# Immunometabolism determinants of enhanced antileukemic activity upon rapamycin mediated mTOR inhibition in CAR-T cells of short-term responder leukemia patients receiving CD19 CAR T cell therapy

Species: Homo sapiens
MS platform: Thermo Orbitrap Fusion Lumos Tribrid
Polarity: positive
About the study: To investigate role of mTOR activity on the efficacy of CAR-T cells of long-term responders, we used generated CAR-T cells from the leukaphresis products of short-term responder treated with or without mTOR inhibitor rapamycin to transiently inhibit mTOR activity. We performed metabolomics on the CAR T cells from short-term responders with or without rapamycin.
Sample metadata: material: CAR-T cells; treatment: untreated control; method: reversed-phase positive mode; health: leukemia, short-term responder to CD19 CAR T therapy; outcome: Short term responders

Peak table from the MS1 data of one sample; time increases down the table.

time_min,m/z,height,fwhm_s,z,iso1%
15.04,155.0702,4.5e5,21,-,-
15.04,532.4214,4.4e5,5,-,-
15.04,287.1490,4.4e5,10,-,-
15.04,477.2306,4.2e5,9,-,-
15.05,380.3371,2.0e6,6,-,-
15.05,397.3313,1.7e6,12,-,-
15.05,403.1941,1.1e6,10,-,-
15.05,565.5667,1.0e6,29,-,-
15.05,413.2158,6.9e5,26,-,-
15.05,383.1678,6.0e5,82,-,-
15.05,552.3371,5.6e5,10,-,-
15.05,814.6881,5.4e5,7,-,-
15.05,332.2432,5.2e5,8,-,-
15.05,532.3118,5.2e5,9,-,-
15.05,203.1430,5.0e5,8,-,-
15.05,529.2622,4.7e5,10,-,-
15.05,377.2351,4.6e5,5,-,-
15.05,522.2908,4.6e5,8,-,-
15.05,416.3374,4.2e5,21,-,-
15.05,343.2112,3.8e5,4,-,-
15.06,804.5511,1.0e6,71,-,-
15.06,363.3107,7.0e5,4,-,-
15.06,469.2413,5.3e5,93,-,-
15.06,429.3192,4.4e5,5,-,-
15.06,269.2112,4.3e5,5,-,-
15.06,371.2056,4.3e5,8,-,-
15.06,531.2780,3.9e5,2,-,-
15.07,769.5570,1.9e6,37,-,-
15.07,699.3903,1.5e6,4,1,43
15.07,507.2719,9.9e5,3,-,-
15.07,419.3144,8.5e5,9,-,-
15.07,546.3565,8.3e5,7,-,-
15.07,323.2945,8.0e5,12,-,-
15.07,508.2754,7.6e5,9,-,-
15.07,756.5541,6.5e5,11,-,-
15.07,411.1996,6.1e5,97,-,-
15.07,471.2202,6.0e5,8,-,-
15.07,327.2166,5.5e5,13,-,-
15.07,412.3426,5.0e5,4,-,-
15.07,480.2803,4.8e5,23,-,-
15.07,464.2491,4.6e5,7,-,-
15.07,427.2694,4.5e5,3,-,-
15.07,499.2886,4.4e5,16,-,-
15.08,676.3134,1.1e6,3,-,-
15.08,744.5546,9.9e5,77,1,41
15.08,337.2018,9.7e5,6,-,-
15.08,414.3581,8.6e5,13,-,-
15.08,365.2342,5.6e5,25,-,-
15.08,244.1544,5.6e5,26,-,-
15.08,511.2515,5.6e5,6,-,-
15.08,406.2802,5.4e5,4,-,-
15.08,460.2548,4.9e5,4,-,-
15.08,137.0597,4.1e5,4,-,-
15.08,353.2689,3.8e5,5,-,-
15.09,428.3370,1.1e6,6,-,-
15.09,205.1223,7.5e5,32,-,-
15.09,353.3051,6.5e5,18,-,-
15.09,338.3417,4.5e5,4,-,-
15.09,165.1274,4.0e5,11,-,-
15.10,376.1963,5.6e5,12,-,-
15.10,423.2373,5.6e5,7,-,-
15.10,776.2325,4.8e5,8,-,-
15.11,251.0469,7.3e5,4,-,-
15.11,335.2214,5.4e5,17,-,-
15.11,705.5811,4.8e5,4,-,-
15.12,482.2963,6.1e5,16,-,-
15.12,421.2608,5.4e5,10,-,-
15.12,754.5736,5.3e5,35,-,-
15.12,362.2540,4.8e5,9,-,-
15.12,512.3063,4.4e5,10,-,-
15.12,185.1173,4.2e5,13,-,-
15.12,367.2478,4.0e5,7,-,-
15.12,726.5441,3.8e5,5,-,-
15.13,503.3517,1.2e6,4,-,-
15.13,440.3735,7.2e5,11,-,-
15.13,514.4104,6.6e5,33,-,-
15.13,409.3315,6.6e5,13,-,-
15.13,832.5836,5.3e5,6,-,-
15.13,283.2631,5.1e5,4,-,-
15.14,351.3258,1.3e6,5,-,-
15.14,515.2830,6.3e5,9,-,-
15.14,333.3154,6.1e5,4,-,-
15.14,118.0862,6.0e5,6,-,-
15.14,344.2429,5.5e5,16,-,-
15.14,242.2480,5.3e5,3,-,-
15.14,541.2992,4.9e5,12,-,-
15.14,191.1067,4.8e5,80,-,-
15.14,361.3103,4.1e5,8,-,-
15.14,277.1796,3.6e5,8,-,-
15.15,770.5658,1.3e6,37,1,43
15.15,149.6180,1.2e6,3,-,-
15.15,100.0134,4.8e5,6,-,-
15.16,336.3263,1.6e6,4,-,-
15.16,423.3473,8.8e5,12,-,-
15.16,391.3200,7.3e5,12,-,-
15.16,265.1799,5.0e5,16,-,-
15.16,309.1313,4.8e5,6,-,-
15.16,332.2432,4.6e5,6,-,-
15.16,453.2101,4.4e5,17,-,-
15.16,407.2796,3.7e5,5,-,-
15.17,405.3364,7.2e5,7,-,-
15.17,407.3523,5.5e5,6,-,-
15.17,407.3368,5.2e5,2,-,-
15.17,225.1488,5.0e5,11,-,-
15.17,207.0175,4.9e5,9,-,-
15.17,474.3066,4.8e5,12,-,-
15.17,104.1070,4.8e5,6,-,-
15.17,152.1070,4.8e5,12,-,-
15.17,372.2376,4.6e5,5,-,-
15.17,461.3618,4.2e5,5,-,-
15.17,483.2954,4.0e5,5,-,-
15.17,532.3122,3.9e5,2,-,-
15.18,363.3106,8.9e5,7,-,-
15.18,309.2791,7.5e5,18,-,-
15.18,784.5414,6.7e5,16,-,-
15.18,153.0546,5.2e5,57,-,-
15.18,450.3062,4.6e5,8,-,-
15.18,180.1019,4.5e5,10,-,-
15.18,439.2701,4.5e5,6,-,-
15.19,167.0554,1.7e6,4,-,-
15.19,319.2845,1.1e6,5,-,-
15.19,336.3109,1.0e6,4,-,-
15.19,225.0433,8.7e5,4,-,-
15.19,431.0864,7.8e5,5,-,-
15.19,471.2574,4.0e5,6,-,-
15.19,372.3110,4.0e5,4,-,-
15.20,149.0448,2.1e6,4,-,-
15.20,485.1127,1.4e6,3,-,-
15.20,224.0633,1.3e6,5,-,-
15.20,430.0894,1.1e6,6,-,-
15.20,225.0608,1.0e6,4,-,-
15.20,282.0508,5.9e5,3,-,-
15.20,745.5585,5.9e5,5,-,-
15.20,194.1540,4.4e5,5,-,-
15.21,785.5452,6.8e5,5,-,-
15.21,549.4159,5.4e5,7,-,-
15.22,730.2451,1.9e6,7,-,-
15.22,402.3581,1.1e6,10,-,-
15.22,746.4835,8.6e5,2,-,-
15.22,551.3273,8.2e5,26,-,-
15.22,791.5921,5.2e5,5,-,-
15.23,122.1004,1.9e6,5,-,-
15.23,667.1770,1.0e6,8,-,-
15.23,671.3597,8.5e5,4,-,-
15.23,707.1701,7.8e5,5,-,-
15.23,669.1764,5.8e5,3,-,-
15.23,736.5432,5.6e5,18,-,-
15.24,731.2460,1.7e6,5,1,66
15.24,651.1450,1.1e6,4,-,-
15.24,458.3842,9.8e5,47,-,-
15.24,149.6079,9.1e5,4,-,-
15.24,365.3050,7.2e5,18,-,-
15.24,805.5549,6.9e5,5,-,-
15.24,283.1905,5.9e5,24,-,-
15.24,239.1490,5.1e5,4,-,-
15.24,393.2999,5.1e5,15,-,-
15.24,471.2201,5.0e5,7,-,-
15.24,196.0055,4.7e5,4,-,-
15.25,794.5688,5.8e5,9,-,-
15.25,402.3215,5.5e5,5,-,-
15.25,405.2659,5.1e5,9,-,-
15.25,385.3505,4.4e5,5,-,-
15.26,686.4394,7.7e5,19,-,-
15.26,528.4260,7.1e5,12,-,-
15.26,271.1905,6.5e5,11,-,-
15.26,335.2947,5.9e5,5,-,-
15.26,752.5589,5.5e5,5,-,-
15.26,454.3892,5.4e5,11,-,-
15.26,787.6703,5.1e5,4,-,-
15.26,411.1995,4.9e5,5,-,-
15.26,445.2417,3.6e5,4,-,-
15.27,352.3210,1.6e6,5,-,-
15.27,790.5880,9.6e5,7,-,-
15.27,149.6198,7.4e5,5,-,-
15.27,221.1174,5.6e5,6,-,-
15.27,171.1492,4.7e5,11,-,-
15.27,194.1177,4.6e5,6,-,-
15.27,339.2167,4.3e5,5,-,-
15.27,422.2901,4.1e5,2,-,-
15.28,548.3019,2.1e6,5,1,32
15.28,384.3473,1.9e6,9,-,-
15.28,115.0753,1.7e6,146,-,-
15.28,576.3329,1.7e6,5,1,34
15.28,149.6111,1.3e6,5,-,-
15.28,682.4877,1.2e6,16,-,-
15.28,367.3207,1.1e6,12,-,-
15.28,267.1223,1.0e6,5,-,-
15.28,178.2886,9.4e5,6,-,-
15.28,679.4173,8.1e5,3,-,-
15.28,419.3522,7.2e5,9,-,-
15.28,363.3257,7.0e5,14,-,-
15.28,534.3274,6.2e5,8,-,-
15.28,467.3732,6.0e5,8,-,-
15.28,276.1805,5.7e5,26,-,-
15.28,528.3019,4.9e5,5,-,-
15.28,423.2371,4.9e5,5,-,-
15.28,453.2481,4.5e5,11,-,-
15.29,323.1854,1.5e6,7,-,-
15.29,349.3101,1.1e6,22,-,-
15.29,456.4050,9.7e5,11,-,-
